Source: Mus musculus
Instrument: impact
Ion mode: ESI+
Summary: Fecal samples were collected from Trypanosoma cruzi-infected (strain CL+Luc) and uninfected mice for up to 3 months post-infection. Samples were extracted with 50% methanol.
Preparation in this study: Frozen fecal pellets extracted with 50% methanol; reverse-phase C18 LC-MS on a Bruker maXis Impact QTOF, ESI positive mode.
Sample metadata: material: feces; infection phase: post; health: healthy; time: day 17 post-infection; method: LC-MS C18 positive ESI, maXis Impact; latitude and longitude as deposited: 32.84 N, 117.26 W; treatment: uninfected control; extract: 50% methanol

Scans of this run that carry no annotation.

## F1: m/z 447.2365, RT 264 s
444.299 999
375.202 946
324.151 867
110.077 824
296.155 638
263.145 510
137.066 475
445.299 444
249.191 437
131.092 376

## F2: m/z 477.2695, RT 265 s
477.268 999
405.249 796
351.189 171
406.250 161
369.199 142
333.178 67
352.191 64
110.076 63
120.087 58
107.090 53

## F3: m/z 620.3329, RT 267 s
206.121 999
454.272 782
277.194 764
472.282 648
455.270 312
620.335 280
473.287 207
207.124 168
278.199 161
520.271 96

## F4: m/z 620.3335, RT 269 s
206.121 999
454.273 717
277.194 712
472.282 579
520.272 303
455.273 282
466.236 270
502.262 259
484.250 230
620.337 222

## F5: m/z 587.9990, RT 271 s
343.168 999
344.173 199
467.242 58
466.236 58
199.185 46
86.102 36
120.086 33
468.250 27
227.179 17
227.106 15

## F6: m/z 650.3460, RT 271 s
307.205 999
236.132 794
484.280 640
502.294 612
367.121 588
472.284 585
650.342 504
461.187 487
206.122 447
461.688 407

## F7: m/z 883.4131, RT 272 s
617.251 999
323.094 772
439.189 486
618.254 414
589.256 188
422.162 143
440.194 124
324.098 123
315.137 123
493.198 99

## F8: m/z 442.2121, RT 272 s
137.064 999
177.059 629
323.094 510
250.146 430
439.186 267
267.172 201
145.034 189
201.060 173
324.099 165
422.160 155

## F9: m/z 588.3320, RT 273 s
343.168 999
344.172 206
466.236 92
467.241 63
120.086 29
468.250 28
86.103 26
199.185 22
464.219 21
206.121 20

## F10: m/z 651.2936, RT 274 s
367.120 999
335.095 615
201.060 491
167.075 391
213.058 258
368.125 253
536.232 246
303.067 173
236.133 162
355.120 155

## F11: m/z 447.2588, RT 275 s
375.238 999
447.259 813
376.242 185
110.077 46
136.068 36
445.258 34
137.065 30
351.185 28
369.199 28
377.246 28

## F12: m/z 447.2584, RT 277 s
447.260 999
375.239 895
376.242 167
110.076 79
445.255 78
389.252 57
377.245 44
136.067 38
369.200 37
137.065 36

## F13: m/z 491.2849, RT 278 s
491.285 999
419.265 740
420.269 169
369.196 84
351.188 73
209.137 37
421.270 33
489.317 30
333.178 25
333.225 24

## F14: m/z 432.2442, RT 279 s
229.059 999
228.051 999
137.064 179
293.213 174
414.231 157
432.244 143
109.107 130
160.048 124
165.096 123
291.199 114

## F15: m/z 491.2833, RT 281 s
491.283 999
419.265 607
420.266 117
287.167 103
367.131 103
137.064 92
369.195 91
349.170 70
351.186 68
245.157 58

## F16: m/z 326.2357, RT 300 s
86.102 999
324.235 935
133.106 829
132.107 629
149.137 433
177.132 419
93.075 393
135.121 392
159.121 380
107.091 342

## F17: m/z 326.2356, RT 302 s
86.103 999
324.235 834
133.106 700
132.107 543
135.122 418
177.133 349
93.076 342
159.121 328
149.137 286
117.074 248

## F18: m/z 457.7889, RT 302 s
389.255 999
355.266 161
447.245 152
455.261 129
131.074 116
351.186 103
387.236 96
431.270 95
159.123 88
390.255 75

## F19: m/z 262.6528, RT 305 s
223.121 999
232.126 500
214.116 438
241.132 269
205.111 231
191.107 220
182.098 211
217.079 201
173.094 180
105.075 174

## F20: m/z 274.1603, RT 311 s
224.129 999
215.123 579
206.119 382
233.132 313
196.097 206
200.119 172
107.090 159
119.090 157
159.122 156
161.139 155

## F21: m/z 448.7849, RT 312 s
447.243 999
429.233 306
355.266 269
430.235 126
159.122 102
446.282 90
147.122 81
356.269 77
124.081 72
411.223 67

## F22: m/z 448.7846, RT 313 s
447.243 999
429.233 319
355.266 266
159.122 128
140.111 103
446.277 101
430.239 92
147.121 82
145.107 81
411.227 78

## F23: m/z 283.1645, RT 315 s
224.129 999
215.123 596
206.119 346
233.134 203
159.122 131
161.138 127
196.112 123
200.119 116
133.106 112
145.105 109

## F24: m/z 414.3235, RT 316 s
414.324 999
85.034 687
144.107 181
95.091 137
135.123 107
93.076 95
109.107 90
387.207 88
335.189 76
159.122 75

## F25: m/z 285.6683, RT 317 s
224.129 999
215.123 709
206.118 373
233.133 298
196.100 165
159.121 153
95.091 136
133.106 110
269.111 109
107.091 109

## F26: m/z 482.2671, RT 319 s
335.193 999
353.203 630
289.195 416
176.112 407
317.183 252
188.147 169
336.195 166
158.102 166
245.169 102
354.207 93

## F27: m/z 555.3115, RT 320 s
555.312 999
333.208 241
130.056 163
85.035 133
553.299 100
144.107 97
189.168 87
122.031 77
203.184 62
119.090 62

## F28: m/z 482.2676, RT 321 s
335.193 999
353.203 735
317.183 268
176.112 237
289.194 206
336.196 158
354.207 101
241.160 98
158.101 94
188.148 70

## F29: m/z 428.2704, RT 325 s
355.265 999
356.269 267
411.222 127
373.276 91
213.168 77
245.157 61
159.122 57
85.034 55
145.106 54
199.152 52

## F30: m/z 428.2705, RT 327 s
355.265 999
356.269 273
411.222 107
373.276 76
213.167 73
245.158 65
159.122 54
199.152 51
337.256 49
147.121 48

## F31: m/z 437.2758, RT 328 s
335.192 999
353.202 530
355.267 409
317.182 219
409.186 202
356.269 195
267.209 148
147.119 127
204.177 120
119.091 117

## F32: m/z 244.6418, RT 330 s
224.128 999
170.083 567
105.076 528
107.092 437
215.125 388
159.121 328
97.973 324
169.075 315
203.063 303
145.106 266

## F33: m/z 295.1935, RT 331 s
123.049 999
224.128 224
163.080 100
174.095 98
203.115 95
215.123 77
124.052 75
233.132 67
137.065 62
154.080 60

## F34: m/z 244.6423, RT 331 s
224.129 999
170.083 519
206.119 418
107.091 363
215.123 340
233.133 326
105.075 315
169.075 293
145.107 255
177.089 238

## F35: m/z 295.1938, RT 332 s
123.049 999
224.128 400
174.097 173
233.134 156
203.115 124
105.075 100
124.053 94
206.119 91
170.083 88
107.090 86

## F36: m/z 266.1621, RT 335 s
224.130 999
233.134 420
206.118 297
170.081 266
105.076 232
215.123 187
81.076 182
147.121 179
169.078 168
145.105 159

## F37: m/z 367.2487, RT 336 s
367.249 999
365.234 126
334.312 97
105.076 76
93.075 72
348.293 56
72.088 52
135.121 50
119.090 49
133.107 43

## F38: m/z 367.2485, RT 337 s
367.249 999
348.291 373
365.319 306
85.034 277
365.270 161
349.295 155
133.105 109
147.123 106
365.237 95
119.092 93

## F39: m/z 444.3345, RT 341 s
442.355 999
85.034 436
249.189 114
144.107 107
444.336 72
135.122 62
121.106 59
213.168 50
137.102 49
95.091 45

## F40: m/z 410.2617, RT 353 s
309.261 999
355.267 879
145.105 790
147.123 561
189.168 532
135.120 527
159.120 435
133.107 396
395.298 370
109.105 345

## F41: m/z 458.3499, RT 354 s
458.350 999
85.034 414
315.255 247
135.120 150
368.221 132
414.271 121
144.106 98
381.263 98
165.093 86
121.106 85

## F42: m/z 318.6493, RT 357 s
282.031 999
264.022 471
256.052 303
238.044 248
222.011 203
246.011 200
220.031 194
147.122 188
145.106 182
300.043 170

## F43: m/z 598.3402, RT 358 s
208.065 999
162.060 985
355.266 725
190.054 702
146.065 316
356.269 231
209.069 123
163.063 119
337.257 89
191.059 66

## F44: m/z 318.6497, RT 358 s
282.033 999
264.021 817
222.012 437
238.043 402
204.003 390
256.053 319
246.010 311
220.034 222
105.076 197
240.024 191

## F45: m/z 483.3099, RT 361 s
483.309 999
478.219 151
460.205 132
333.244 114
442.196 64
461.212 60
481.278 56
159.121 49
206.109 47
467.203 46

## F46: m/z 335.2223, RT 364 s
151.080 999
335.221 278
191.112 177
123.082 98
135.122 94
107.092 81
123.050 79
149.136 74
105.074 67
152.087 67

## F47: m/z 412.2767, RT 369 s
357.282 999
358.286 254
215.184 152
161.137 143
135.123 139
149.137 139
147.121 139
247.174 130
395.228 127
175.152 110

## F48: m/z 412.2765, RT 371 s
357.282 999
358.285 236
161.138 208
215.184 191
147.121 180
175.153 172
107.091 140
395.227 139
149.137 137
247.175 132

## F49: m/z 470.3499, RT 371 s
470.350 999
85.034 339
277.219 281
135.122 134
144.106 125
121.106 124
379.250 104
361.242 72
149.138 72
259.210 67

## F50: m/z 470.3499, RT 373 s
470.350 999
85.034 519
277.220 346
135.122 168
121.106 157
144.107 120
379.251 115
147.122 90
133.106 83
259.211 77

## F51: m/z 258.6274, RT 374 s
136.936 999
154.947 899
190.967 617
172.957 607
225.137 580
170.083 383
118.925 347
81.075 331
107.091 327
217.080 291

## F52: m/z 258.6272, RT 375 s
136.936 999
154.946 940
225.136 443
172.958 433
190.968 412
107.091 359
109.106 289
130.053 257
170.083 244
197.104 241

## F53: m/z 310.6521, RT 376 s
266.037 999
123.049 579
248.027 569
238.043 559
220.032 344
240.057 288
202.021 202
204.037 202
230.015 185
222.047 160

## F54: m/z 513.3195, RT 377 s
513.320 999
511.304 679
460.216 128
124.045 77
371.188 73
449.260 63
467.270 54
431.251 52
362.237 36
442.205 34

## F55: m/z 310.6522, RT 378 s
266.037 999
248.026 577
238.043 417
123.048 408
220.031 403
230.017 288
240.058 266
204.037 239
222.046 192
186.028 185

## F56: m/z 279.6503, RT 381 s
184.077 999
125.004 541
240.101 318
86.104 236
93.075 199
104.111 197
198.972 179
136.936 174
181.032 165
172.958 161

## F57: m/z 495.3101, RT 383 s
495.309 999
184.078 169
411.254 99
327.194 75
165.095 60
461.290 47
355.193 43
367.219 37
135.120 36
195.006 36

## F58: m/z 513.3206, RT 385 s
513.320 999
511.305 187
493.295 32
510.289 19
184.078 14
413.235 13
411.257 12
460.219 12
494.289 8
95.092 7

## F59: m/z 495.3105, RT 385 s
495.310 999
411.255 118
412.258 65
327.198 64
184.077 54
355.191 31
165.096 28
477.299 20
367.215 20
342.183 17

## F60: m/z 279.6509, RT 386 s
184.078 999
104.112 451
112.996 295
136.936 274
125.005 256
198.972 246
180.962 234
154.946 222
216.982 205
172.957 168
